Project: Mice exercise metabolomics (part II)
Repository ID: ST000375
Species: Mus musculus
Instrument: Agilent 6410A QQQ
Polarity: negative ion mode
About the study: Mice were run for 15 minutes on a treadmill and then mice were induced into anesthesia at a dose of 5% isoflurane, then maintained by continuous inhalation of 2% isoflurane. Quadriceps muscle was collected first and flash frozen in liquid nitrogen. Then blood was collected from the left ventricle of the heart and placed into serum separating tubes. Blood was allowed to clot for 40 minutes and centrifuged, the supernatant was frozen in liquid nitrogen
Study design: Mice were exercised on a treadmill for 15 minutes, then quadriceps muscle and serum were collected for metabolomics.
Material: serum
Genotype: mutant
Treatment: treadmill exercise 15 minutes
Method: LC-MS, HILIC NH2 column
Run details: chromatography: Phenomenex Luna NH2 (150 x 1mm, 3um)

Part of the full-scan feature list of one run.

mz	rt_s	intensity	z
507.272	262	2.6e3	-
240.132	262	1.2e3	-
225.186	263	3.0e3	1
243.064	264	9.1e2	-
897.316	265	3.9e3	-
321.240	265	7.9e2	-
879.344	266	1.2e3	-
790.539	267	3.2e3	-
762.507	267	1.4e3	1
172.992	268	3.6e3	-
508.273	268	8.2e2	-
317.212	269	1.6e3	-
115.075	269	1.3e3	-
213.186	270	3.4e3	1
881.342	270	9.8e2	1
483.273	271	2.4e3	1
791.543	271	1.8e3	1
243.062	271	1.1e3	-
274.050	272	8.5e2	-
235.179	272	8.3e2	-
321.045	273	3.8e3	-
269.217	273	1.6e3	-
1149.560	273	1.3e3	-
1085.019	273	9.4e2	-
299.258	275	1.5e3	1
223.171	275	1.1e3	-
262.134	275	7.9e2	-
1083.525	276	3.2e3	-
1150.058	276	1.3e3	-
284.117	278	2.2e3	-
280.239	279	1.1e3	-
1151.056	279	8.0e2	-
125.019	280	1.5e3	-
1149.055	280	1.3e3	-
559.248	281	3.0e3	1
692.314	281	2.2e3	1
1084.023	281	9.5e2	-
1084.524	282	2.1e3	-
197.806	282	8.3e2	-
342.134	284	2.6e3	-
249.034	284	1.5e3	-
295.228	285	1.8e3	-
561.247	285	1.5e3	-
1150.558	285	1.1e3	-
428.179	285	1.1e3	-
168.036	286	3.2e3	-
193.056	286	1.6e3	-
691.319	287	1.9e3	-
228.082	287	1.6e3	-
241.212	287	1.0e3	-
297.109	288	3.6e3	-
213.016	288	1.7e3	-
1085.524	288	1.5e3	-
188.987	289	3.3e3	-
97.029	289	1.6e3	-
474.188	289	9.6e2	-
146.003	290	1.1e3	-
212.066	291	1.8e3	-
1085.018	291	8.4e2	-
244.139	293	1.9e3	1
132.068	294	1.7e3	-
460.212	294	8.5e2	-
473.182	295	2.3e3	-
117.075	295	1.6e3	-
720.352	296	1.1e3	1
146.000	298	8.9e2	-
185.155	299	1.8e3	-
327.144	299	1.6e3	-
271.086	301	9.2e2	-
388.150	301	8.4e2	-
190.018	302	2.5e3	-
261.057	302	1.0e3	-
271.228	302	9.3e2	-
458.213	303	2.3e3	-
343.129	304	8.6e2	-
267.161	305	2.1e3	1
292.170	305	1.6e3	-
121.029	305	9.5e2	-
221.153	306	2.3e3	-
199.172	306	1.6e3	-
212.068	308	1.5e3	-
225.080	309	8.3e2	-
554.211	310	1.2e3	-
197.077	310	8.2e2	-
236.106	311	2.0e3	-
490.243	311	8.4e2	-
164.188	311	7.9e2	-
399.114	312	1.4e3	-
330.157	312	8.5e2	-
254.033	312	8.0e2	-
387.166	313	3.4e3	-
153.020	313	1.2e3	-
172.957	313	1.2e3	-
203.996	313	1.1e3	-
334.152	313	1.0e3	-
216.038	313	8.6e2	-
198.072	314	2.5e3	-
488.251	314	1.9e3	-
220.125	315	3.9e3	-
165.075	315	3.8e3	-
198.074	315	2.4e3	-
94.926	315	1.7e3	-
381.096	315	8.1e2	-
92.929	316	2.1e3	-
147.082	316	1.2e3	-
180.060	316	1.2e3	-
529.157	316	8.3e2	-
147.046	317	2.4e3	-
584.248	317	8.5e2	-
136.894	317	8.2e2	-
152.045	320	1.9e3	-
195.812	320	1.5e3	-
138.021	320	1.1e3	-
134.896	321	2.6e3	-
115.073	321	1.7e3	-
284.271	321	1.0e3	-
187.128	321	9.4e2	-
299.097	321	9.2e2	-
172.143	321	8.4e2	-
388.151	322	7.9e2	-
130.165	323	1.1e3	-
540.189	323	9.9e2	-
430.977	323	7.9e2	-
317.120	324	9.8e2	-
916.605	324	8.4e2	-
274.054	325	1.5e3	-
343.126	325	9.9e2	-
136.892	325	8.7e2	-
341.112	326	1.5e3	-
318.100	326	1.3e3	-
225.083	326	9.7e2	-
61.989	326	8.7e2	-
121.031	326	8.0e2	-
172.957	327	1.8e3	-
634.188	327	1.2e3	-
235.182	327	8.4e2	-
241.218	328	9.4e2	-
388.141	328	8.4e2	-
199.808	328	7.9e2	-
161.046	329	2.2e3	-
538.191	329	1.9e3	-
380.088	330	2.8e3	-
315.255	330	2.6e3	-
417.073	330	1.3e3	-
217.120	330	9.0e2	-
212.069	330	8.3e2	-
147.085	331	8.9e2	-
890.590	332	9.6e2	-
221.068	333	2.1e3	-
404.107	333	1.2e3	-
204.086	333	1.0e3	-
906.528	334	1.9e3	-
435.046	334	1.5e3	-
494.969	334	7.8e2	-
59.015	335	2.6e3	-
276.055	335	8.6e2	-
136.895	336	1.0e3	-
316.255	336	8.2e2	-
889.580	337	1.5e3	-
341.109	337	1.4e3	-
263.057	337	1.4e3	-
329.094	337	9.5e2	-
544.967	337	8.0e2	-
141.017	338	2.0e3	-
381.094	338	1.2e3	-
325.020	338	8.4e2	-
345.092	339	1.4e3	-
907.531	339	1.2e3	-
208.936	339	1.1e3	-
199.805	339	1.0e3	-
481.117	339	7.9e2	-
888.575	340	2.9e3	-
908.540	340	2.3e3	-
197.809	340	2.2e3	-
351.230	340	2.0e3	-
339.032	340	1.2e3	-
866.587	340	9.2e2	-
868.606	340	9.2e2	-
101.026	340	8.6e2	-
286.105	340	8.1e2	-
330.082	340	8.1e2	-
339.036	341	1.3e3	-
437.044	341	1.1e3	-
1181.743	342	1.3e3	-
250.042	342	8.7e2	-
863.563	343	1.7e3	-
124.993	343	1.3e3	-
180.040	343	9.7e2	-
177.043	344	9.3e2	-
813.549	344	8.5e2	-
870.622	345	2.5e3	-
318.096	345	1.1e3	-
862.559	346	3.4e3	-
330.981	346	9.2e2	-
451.016	346	8.1e2	-
864.573	347	1.9e3	1
909.533	348	1.0e3	-
845.610	349	2.3e3	-
850.554	349	1.9e3	-
871.626	349	1.6e3	-
329.092	349	8.0e2	-
280.985	350	1.2e3	-
860.546	351	2.5e3	1
136.034	351	1.9e3	-
173.118	352	2.2e3	-
180.035	352	1.2e3	-
846.601	352	9.1e2	-
594.965	352	8.2e2	-
849.549	354	3.8e3	-
987.581	355	2.2e3	1
121.032	355	1.0e3	-
851.559	355	8.1e2	-
419.257	356	7.9e2	-
284.268	357	1.1e3	-
909.472	357	9.1e2	-
840.568	359	2.4e3	1
908.463	360	1.7e3	-
872.486	360	1.3e3	1
842.590	361	2.6e3	-
820.532	361	2.4e3	-
895.494	361	1.5e3	-
121.030	361	1.2e3	-
177.040	361	1.0e3	-
221.080	362	1.1e3	-
271.090	362	8.7e2	-
916.473	363	7.8e2	-
747.499	364	2.5e3	-
141.018	364	1.5e3	-
241.216	364	1.0e3	-
416.760	364	9.9e2	-
284.267	364	8.4e2	-
843.594	365	1.5e3	-
910.465	365	1.2e3	-
330.978	365	7.8e2	-
227.202	366	1.4e3	-
914.472	366	1.1e3	-
131.059	367	1.1e3	-
128.036	367	9.7e2	-
171.012	368	1.5e3	-
748.502	368	1.3e3	-
896.508	368	9.6e2	-
235.181	369	1.4e3	-
852.486	371	1.6e3	1
816.572	372	3.1e3	1
818.546	372	1.3e3	-
868.488	373	1.1e3	1
121.033	375	1.2e3	-
870.504	375	9.7e2	-
870.493	376	1.2e3	1
425.075	377	8.6e2	-
772.549	379	2.4e3	1
82.956	379	2.2e3	-
828.483	379	2.2e3	1
645.303	379	1.2e3	1
84.953	379	7.8e2	-
643.289	380	3.6e3	1
802.561	380	9.4e2	1
967.000	382	2.3e3	1
159.104	382	1.9e3	-
864.463	382	1.4e3	1
180.991	382	1.2e3	-
862.485	382	1.0e3	-
199.170	382	1.0e3	-
201.117	383	1.0e3	-
274.054	383	1.0e3	-
177.041	383	1.0e3	-
126.906	384	1.8e3	-
770.535	384	9.4e2	1
316.120	384	8.0e2	-
894.514	385	1.6e3	1
701.512	385	8.0e2	-
283.264	386	3.3e3	1
241.218	386	1.0e3	-
806.992	387	8.7e2	-
494.969	387	8.2e2	-
846.512	388	3.4e3	1
287.222	388	9.0e2	-
594.963	388	8.0e2	-
804.486	389	8.6e2	1
196.080	389	8.5e2	-
885.549	389	8.0e2	-
281.248	390	8.2e2	-
225.084	390	8.1e2	-
265.146	390	8.1e2	-
597.305	391	3.3e3	1
339.035	391	1.6e3	-
844.486	391	1.4e3	-
194.094	391	8.2e2	-
258.923	391	7.8e2	-
772.531	392	1.1e3	-
330.977	392	9.2e2	-
250.041	392	9.1e2	-
230.987	393	1.5e3	-
870.523	393	1.1e3	-
868.506	393	1.0e3	1
188.022	393	9.2e2	-
747.511	393	8.9e2	1
329.098	393	7.9e2	-
171.104	394	3.5e3	1
744.520	394	1.8e3	1
171.136	395	2.1e3	-
129.059	395	1.1e3	-
694.956	395	9.6e2	-
331.247	395	9.3e2	-
110.978	396	1.4e3	-
274.179	396	1.0e3	-
452.136	398	2.6e3	1
488.113	398	1.9e3	-
595.290	398	1.6e3	-
1195.732	399	1.9e3	-
600.325	399	1.3e3	-
490.109	399	1.1e3	-
215.034	399	9.0e2	-
136.894	399	8.2e2	-
758.498	400	3.6e3	1
134.898	400	1.8e3	-
822.526	400	1.3e3	1
327.027	400	8.9e2	-
265.152	400	7.8e2	-
199.805	401	1.2e3	-
820.514	402	3.8e3	1
1196.736	402	1.6e3	-
663.322	402	8.9e2	1
177.043	402	8.6e2	-
571.290	403	3.7e3	1
271.159	403	8.0e2	-
802.559	404	2.0e3	1
734.499	404	1.7e3	1
341.032	404	8.7e2	-
195.811	405	1.8e3	-
791.536	405	1.5e3	-
194.908	405	1.1e3	-
316.064	405	9.1e2	-
262.061	405	8.6e2	-
270.208	406	2.2e3	1
137.026	406	1.5e3	-
250.041	406	1.1e3	-
326.034	406	9.0e2	-
337.125	407	1.4e3	-
304.058	407	1.1e3	-
503.253	408	1.3e3	1
253.051	408	9.2e2	-
305.051	409	2.4e3	-
129.093	410	3.8e3	-
210.933	410	1.5e3	-
1167.699	410	9.5e2	1
303.137	411	2.2e3	-
417.074	411	1.5e3	-
271.087	411	1.1e3	-
341.110	411	9.6e2	-
268.188	411	9.1e2	-
274.178	412	9.2e2	-
235.181	413	1.2e3	-
339.119	413	8.8e2	-
130.994	414	1.7e3	-
209.069	414	9.8e2	-
326.032	414	8.6e2	-
276.053	414	8.5e2	-
159.104	415	2.1e3	-
227.202	415	1.4e3	-
208.072	416	2.2e3	-
61.989	417	3.2e3	-
566.159	417	1.0e3	-
352.044	417	8.4e2	-
160.844	417	8.1e2	-
982.994	418	2.3e3	1
315.175	418	2.2e3	-
274.056	418	1.7e3	-
330.074	418	1.5e3	-
210.008	418	1.5e3	-
199.171	418	1.3e3	-
185.119	418	8.7e2	-
144.107	420	8.9e2	-
170.084	420	8.8e2	-
215.105	421	1.5e3	-
157.087	421	1.2e3	-
205.110	421	8.6e2	-
225.110	422	2.0e3	-
187.097	422	1.5e3	-
155.002	422	1.4e3	-
329.094	422	9.4e2	-
326.036	422	8.3e2	-
208.937	423	2.5e3	-
325.027	423	2.1e3	-
176.046	424	2.4e3	-
230.987	424	1.5e3	-
339.038	424	1.1e3	-
739.938	424	1.1e3	2
340.226	424	9.6e2	-
136.892	425	1.1e3	-
199.979	425	9.6e2	-
489.243	425	8.5e2	-
269.079	425	7.9e2	-
357.074	426	2.2e3	1
145.089	426	1.1e3	-
374.176	427	1.8e3	-
304.058	427	1.2e3	-
410.153	428	1.4e3	-
599.094	429	9.8e2	-
250.045	429	7.8e2	-
